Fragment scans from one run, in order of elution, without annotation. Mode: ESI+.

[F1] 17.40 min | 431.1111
LARGE [>10%]: 116.968 / 195.036 / 237.082
SMALL [<10%]: 134.978 / 152.989 / 196.039

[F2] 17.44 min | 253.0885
LARGE [>10%]: 59.061 / 108.927 / 116.968 / 126.937 / 132.963 / 168.984 / 195.036
SMALL [<10%]: 95.086 / 150.955 / 150.973 / 193.002 / 211.030

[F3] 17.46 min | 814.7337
LARGE [>10%]: 184.073 / 620.705 / 621.709
SMALL [<10%]: 57.071 / 68.968 / 71.086 / 86.097 / 125.000 / 312.362 / 340.393

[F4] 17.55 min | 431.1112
LARGE [>10%]: 116.968 / 195.036 / 237.083
SMALL [<10%]: 134.978 / 152.989 / 196.039 / 238.086

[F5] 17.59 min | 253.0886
LARGE [>10%]: 59.061 / 108.927 / 116.968 / 126.937 / 132.963 / 168.984 / 195.036
SMALL [<10%]: 90.916 / 134.978 / 150.955 / 150.973 / 193.003 / 211.031

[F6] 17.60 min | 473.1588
LARGE [>10%]: 116.968 / 195.036 / 237.082
SMALL [<10%]: 134.978 / 152.989 / 196.039 / 238.086 / 413.265

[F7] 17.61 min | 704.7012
LARGE [>10%]: 184.073 / 324.362 / 367.367 / 644.670
SMALL [<10%]: 55.055 / 57.071 / 69.071 / 71.086 / 83.086 / 86.097 / 92.022 / 97.102 / 325.365 / 645.671

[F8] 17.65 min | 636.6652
LARGE [>10%]: 58.066 / 59.061 / 324.362 / 636.661
SMALL [<10%]: 57.071 / 71.086 / 81.070 / 83.086 / 85.101 / 95.086 / 268.298 / 325.366 / 384.382 / 596.515

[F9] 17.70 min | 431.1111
LARGE [>10%]: 116.968 / 195.036 / 237.082
SMALL [<10%]: 134.978 / 152.989 / 238.086

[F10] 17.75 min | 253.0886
LARGE [>10%]: 59.061 / 108.927 / 116.968 / 126.937 / 132.963 / 168.984 / 195.036
SMALL [<10%]: 90.916 / 134.979 / 150.955 / 150.973 / 193.003 / 211.031

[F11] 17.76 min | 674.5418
LARGE [>10%]: 116.968 / 195.036 / 338.377 / 480.513 / 481.516
SMALL [<10%]: 57.071 / 60.045 / 71.086 / 85.101 / 100.076 / 264.268 / 292.299 / 352.395

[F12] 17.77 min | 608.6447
LARGE [>10%]: 59.061
SMALL [<10%]: 57.071 / 71.086 / 85.102 / 284.330 / 285.334 / 328.320 / 550.591

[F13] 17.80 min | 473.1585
LARGE [>10%]: 116.968 / 195.036 / 237.082
SMALL [<10%]: 134.978 / 196.040 / 413.265

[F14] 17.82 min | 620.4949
LARGE [>10%]: 116.968 / 195.036
SMALL [<10%]: 57.070 / 58.065 / 71.086 / 83.085 / 92.020 / 152.988 / 196.040 / 325.363 / 426.467

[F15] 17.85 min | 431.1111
LARGE [>10%]: 116.968 / 195.036 / 237.082
SMALL [<10%]: 134.978 / 152.989 / 196.039

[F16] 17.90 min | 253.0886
LARGE [>10%]: 59.061 / 108.927 / 116.968 / 126.937 / 132.963 / 168.984 / 195.036
SMALL [<10%]: 90.917 / 92.019 / 150.955 / 150.973 / 193.003 / 211.030

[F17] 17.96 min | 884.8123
LARGE [>10%]: 116.968 / 195.036 / 237.082 / 648.737 / 649.740
SMALL [<10%]: 71.086 / 72.083 / 340.393

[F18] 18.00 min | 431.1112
LARGE [>10%]: 116.968 / 195.036 / 237.082
SMALL [<10%]: 134.978 / 152.989 / 196.040

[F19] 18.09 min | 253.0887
LARGE [>10%]: 59.061 / 108.927 / 116.968 / 126.937 / 132.963 / 168.984 / 195.036
SMALL [<10%]: 90.916 / 150.955 / 150.973 / 193.003 / 193.021 / 211.030

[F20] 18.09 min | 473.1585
LARGE [>10%]: 116.968 / 195.036 / 237.082
SMALL [<10%]: 134.978 / 152.989 / 238.085

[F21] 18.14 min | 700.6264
LARGE [>10%]: 55.019 / 89.006 / 115.021 / 143.016 / 413.307 / 683.598
SMALL [<10%]: 71.086 / 73.029 / 85.102 / 105.001 / 161.026 / 414.311 / 431.318 / 684.602

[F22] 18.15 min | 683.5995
LARGE [>10%]: 55.019 / 89.006 / 115.021 / 143.016 / 413.308
SMALL [<10%]: 57.071 / 61.011 / 71.086 / 73.029 / 85.101 / 87.027 / 144.020 / 161.026 / 414.310

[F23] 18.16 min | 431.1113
LARGE [>10%]: 116.968 / 195.036 / 237.082
SMALL [<10%]: 92.022 / 134.978 / 152.989 / 196.039 / 238.085

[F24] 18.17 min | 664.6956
LARGE [>10%]: 58.066 / 352.393 / 664.693
SMALL [<10%]: 57.070 / 59.061 / 71.086 / 92.021 / 327.077 / 353.396 / 383.140 / 384.143 / 412.415 / 439.202 / 440.206 / 495.264 / 496.268 / 551.328 / 608.395

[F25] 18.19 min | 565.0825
LARGE [>10%]: 116.968 / 195.036 / 329.006 / 371.054
SMALL [<10%]: 118.984 / 134.978 / 159.015 / 184.856 / 192.897 / 268.949 / 310.997 / 353.043 / 372.057

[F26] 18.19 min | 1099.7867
LARGE [>10%]: 116.968 / 195.036 / 522.560
SMALL [<10%]: 88.937 / 134.979 / 196.039

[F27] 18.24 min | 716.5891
LARGE [>10%]: 116.968 / 195.036 / 522.560 / 523.563
SMALL [<10%]: 57.071 / 58.063 / 58.066 / 71.086 / 81.070 / 254.283 / 268.299 / 369.349

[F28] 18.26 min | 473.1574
LARGE [>10%]: 116.968 / 195.036 / 237.082
SMALL [<10%]: 134.978 / 152.989 / 237.058 / 238.086

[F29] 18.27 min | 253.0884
LARGE [>10%]: 59.061 / 108.927 / 116.968 / 168.984 / 195.036
SMALL [<10%]: 126.937 / 132.963 / 150.955 / 193.003 / 196.040 / 211.032

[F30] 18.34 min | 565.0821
LARGE [>10%]: 116.968 / 195.036 / 371.054
SMALL [<10%]: 118.983 / 134.978 / 152.989 / 159.015 / 184.856 / 196.039 / 268.949 / 310.997 / 329.007 / 353.043 / 372.057

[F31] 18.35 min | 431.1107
LARGE [>10%]: 116.968 / 195.036 / 237.082
SMALL [<10%]: 134.978 / 152.989 / 196.039 / 238.085

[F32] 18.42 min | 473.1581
LARGE [>10%]: 116.968 / 195.036 / 237.082
SMALL [<10%]: 92.023 / 134.978 / 152.989

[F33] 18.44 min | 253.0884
LARGE [>10%]: 59.061 / 108.927 / 116.968 / 126.937 / 132.963 / 168.984 / 195.036
SMALL [<10%]: 90.916 / 92.023 / 134.978 / 150.955 / 150.973 / 193.002 / 211.031

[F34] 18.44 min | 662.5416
LARGE [>10%]: 116.968 / 195.036 / 296.330 / 324.362 / 495.265
SMALL [<10%]: 57.071 / 83.086 / 85.101 / 134.978 / 327.076 / 338.378 / 356.388 / 369.350 / 383.140 / 439.203 / 468.513 / 551.329 / 607.389

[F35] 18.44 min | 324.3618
LARGE [>10%]: 324.361
SMALL [<10%]: 55.055 / 57.070 / 69.070 / 71.086 / 83.086 / 85.102 / 87.045 / 95.085 / 97.101 / 238.997

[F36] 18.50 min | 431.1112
LARGE [>10%]: 116.968 / 195.036 / 237.082
SMALL [<10%]: 134.978 / 152.989 / 196.038 / 238.086

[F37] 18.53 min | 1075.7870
LARGE [>10%]: 116.968 / 195.036 / 880.742 / 881.743
SMALL [<10%]: 88.937 / 134.978 / 152.989 / 196.040 / 217.018 / 879.733

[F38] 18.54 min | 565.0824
LARGE [>10%]: 116.968 / 195.036 / 371.054
SMALL [<10%]: 118.983 / 134.978 / 159.014 / 184.856 / 192.897 / 196.039 / 268.949 / 310.996 / 329.006 / 353.043 / 372.058

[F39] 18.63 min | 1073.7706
LARGE [>10%]: 217.018 / 879.739 / 880.743
SMALL [<10%]: 81.070 / 92.022 / 95.086 / 575.502 / 599.501 / 601.514 / 623.502

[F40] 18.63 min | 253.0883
LARGE [>10%]: 59.061 / 108.927 / 116.968 / 132.963 / 168.984 / 195.036
SMALL [<10%]: 126.937 / 150.956 / 150.974 / 193.003 / 211.031

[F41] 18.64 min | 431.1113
LARGE [>10%]: 116.968 / 195.036 / 237.082
SMALL [<10%]: 134.978 / 152.989 / 196.039 / 238.086

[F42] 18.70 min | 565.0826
LARGE [>10%]: 116.968 / 195.036 / 329.006 / 371.054
SMALL [<10%]: 118.984 / 134.978 / 159.015 / 184.856 / 196.039 / 268.949 / 310.996 / 338.378 / 353.043 / 372.055

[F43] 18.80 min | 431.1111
LARGE [>10%]: 116.968 / 195.036 / 237.082
SMALL [<10%]: 134.978 / 152.989 / 196.039 / 238.084

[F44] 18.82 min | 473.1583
LARGE [>10%]: 116.968 / 195.036 / 237.082
SMALL [<10%]: 92.023 / 134.978 / 152.989 / 196.040

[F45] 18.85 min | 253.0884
LARGE [>10%]: 59.061 / 108.927 / 116.968 / 126.937 / 132.963 / 168.984 / 195.036
SMALL [<10%]: 90.916 / 92.022 / 150.955 / 150.974 / 193.003 / 211.031

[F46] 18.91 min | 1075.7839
LARGE [>10%]: 217.017 / 881.754 / 882.758
SMALL [<10%]: 80.948 / 81.070 / 92.023 / 95.086 / 97.974 / 216.923 / 577.515 / 599.501 / 603.533 / 625.517

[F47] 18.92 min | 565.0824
LARGE [>10%]: 116.968 / 195.036 / 371.053
SMALL [<10%]: 118.984 / 134.978 / 159.015 / 184.855 / 192.897 / 196.039 / 268.949 / 310.996 / 329.006 / 353.043 / 372.057

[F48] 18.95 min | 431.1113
LARGE [>10%]: 116.968 / 195.036 / 237.082
SMALL [<10%]: 134.978 / 152.989 / 196.039 / 238.086

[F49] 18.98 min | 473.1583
LARGE [>10%]: 116.968 / 195.036 / 237.082
SMALL [<10%]: 134.978 / 152.989 / 196.039 / 238.086

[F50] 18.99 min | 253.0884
LARGE [>10%]: 59.061 / 108.927 / 116.968 / 126.937 / 132.963 / 168.984 / 195.036
SMALL [<10%]: 90.916 / 150.955 / 150.973 / 169.987 / 193.002 / 211.031

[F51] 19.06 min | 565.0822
LARGE [>10%]: 116.968 / 195.036 / 371.053
SMALL [<10%]: 118.984 / 134.978 / 159.015 / 184.855 / 192.897 / 196.039 / 268.949 / 310.996 / 329.006 / 353.042 / 372.057

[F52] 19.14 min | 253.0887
LARGE [>10%]: 59.061 / 108.927 / 116.968 / 126.937 / 132.963 / 168.984 / 195.036 / 211.030
SMALL [<10%]: 90.916 / 92.021 / 150.956 / 150.974 / 193.003

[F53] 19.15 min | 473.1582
LARGE [>10%]: 116.968 / 195.036 / 237.082
SMALL [<10%]: 134.978 / 152.989 / 196.039 / 238.085 / 413.265

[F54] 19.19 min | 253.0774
LARGE [>10%]: 59.061 / 108.927 / 116.968 / 126.937 / 132.963 / 168.984 / 195.036
SMALL [<10%]: 90.916 / 150.956 / 150.973 / 193.003 / 211.031

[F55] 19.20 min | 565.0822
LARGE [>10%]: 116.968 / 195.036 / 371.053
SMALL [<10%]: 118.984 / 159.015 / 184.856 / 192.897 / 196.039 / 268.949 / 310.996 / 329.006 / 353.043 / 372.056

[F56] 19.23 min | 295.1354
LARGE [>10%]: 90.977 / 92.020 / 116.968 / 195.036 / 237.083 / 277.215
SMALL [<10%]: 59.061 / 67.055 / 69.070 / 71.086 / 81.070 / 95.085 / 107.086 / 113.095 / 134.979 / 163.128 / 196.039 / 245.265

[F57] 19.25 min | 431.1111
LARGE [>10%]: 116.968 / 195.036 / 237.082
SMALL [<10%]: 134.978 / 152.989 / 196.039 / 238.086

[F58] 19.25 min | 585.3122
LARGE [>10%]: 116.968 / 195.036

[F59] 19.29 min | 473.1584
LARGE [>10%]: 116.968 / 195.036 / 237.082
SMALL [<10%]: 134.978 / 152.989 / 196.039 / 238.086 / 413.263

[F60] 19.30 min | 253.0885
LARGE [>10%]: 59.061 / 108.927 / 116.968 / 126.937 / 132.963 / 168.984 / 195.036 / 211.030
SMALL [<10%]: 90.916 / 134.978 / 150.955 / 150.973 / 193.003

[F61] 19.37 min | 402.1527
LARGE [>10%]: 70.053 / 83.061 / 173.021 / 212.067 / 241.093 / 374.146 / 402.153
SMALL [<10%]: 69.045 / 92.021 / 105.070 / 188.068 / 198.052 / 200.068 / 216.063 / 257.089 / 262.084 / 331.127 / 375.149

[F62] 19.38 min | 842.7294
LARGE [>10%]: 116.968 / 195.036 / 237.082
SMALL [<10%]: 92.019 / 134.979 / 152.989 / 196.039 / 238.086

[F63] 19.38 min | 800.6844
LARGE [>10%]: 116.968 / 184.073 / 195.036 / 217.017 / 218.021 / 606.653 / 607.656
SMALL [<10%]: 57.070 / 58.066 / 71.086 / 92.024 / 282.315 / 411.046 / 412.050

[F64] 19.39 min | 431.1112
LARGE [>10%]: 116.968 / 195.036 / 237.082
SMALL [<10%]: 134.978 / 152.989 / 194.052 / 196.039 / 238.086

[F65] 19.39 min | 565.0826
LARGE [>10%]: 116.968 / 195.036 / 371.054
SMALL [<10%]: 118.984 / 134.978 / 159.014 / 184.856 / 192.897 / 196.039 / 268.949 / 310.996 / 329.007 / 353.043 / 372.057

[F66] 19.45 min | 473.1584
LARGE [>10%]: 116.968 / 195.036 / 237.082
SMALL [<10%]: 134.978 / 152.989 / 196.039 / 238.086 / 413.265

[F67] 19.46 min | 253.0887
LARGE [>10%]: 59.061 / 108.927 / 116.968 / 126.937 / 132.963 / 168.984 / 195.036
SMALL [<10%]: 90.916 / 150.956 / 150.973 / 193.002 / 211.031

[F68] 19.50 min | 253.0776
LARGE [>10%]: 59.061 / 108.927 / 116.968 / 126.937 / 132.963 / 168.984 / 195.036
SMALL [<10%]: 90.916 / 98.984 / 150.956 / 150.973 / 193.003 / 211.030

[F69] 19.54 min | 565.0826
LARGE [>10%]: 116.968 / 195.036 / 329.006 / 371.053
SMALL [<10%]: 118.984 / 134.978 / 159.014 / 184.856 / 196.039 / 268.949 / 310.996 / 353.044 / 372.057

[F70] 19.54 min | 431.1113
LARGE [>10%]: 116.968 / 195.036 / 237.082
SMALL [<10%]: 134.978 / 152.989 / 238.085

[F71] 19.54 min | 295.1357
LARGE [>10%]: 116.968 / 195.036 / 237.082
SMALL [<10%]: 59.061 / 67.055 / 90.977 / 134.979 / 151.112 / 277.216

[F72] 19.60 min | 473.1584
LARGE [>10%]: 116.968 / 195.036 / 237.082
SMALL [<10%]: 134.978 / 152.989 / 196.039 / 238.086

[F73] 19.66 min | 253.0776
LARGE [>10%]: 59.061 / 108.927 / 116.968 / 126.937 / 132.963 / 168.984 / 195.036
SMALL [<10%]: 90.916 / 98.984 / 150.956 / 150.973 / 193.003 / 193.020 / 211.031

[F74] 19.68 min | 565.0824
LARGE [>10%]: 116.968 / 195.036 / 371.054
SMALL [<10%]: 118.984 / 159.014 / 184.856 / 192.897 / 196.039 / 268.949 / 310.996 / 329.007 / 353.043 / 372.057

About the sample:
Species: Homo sapiens
Mass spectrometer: Q-Exactive MS
Study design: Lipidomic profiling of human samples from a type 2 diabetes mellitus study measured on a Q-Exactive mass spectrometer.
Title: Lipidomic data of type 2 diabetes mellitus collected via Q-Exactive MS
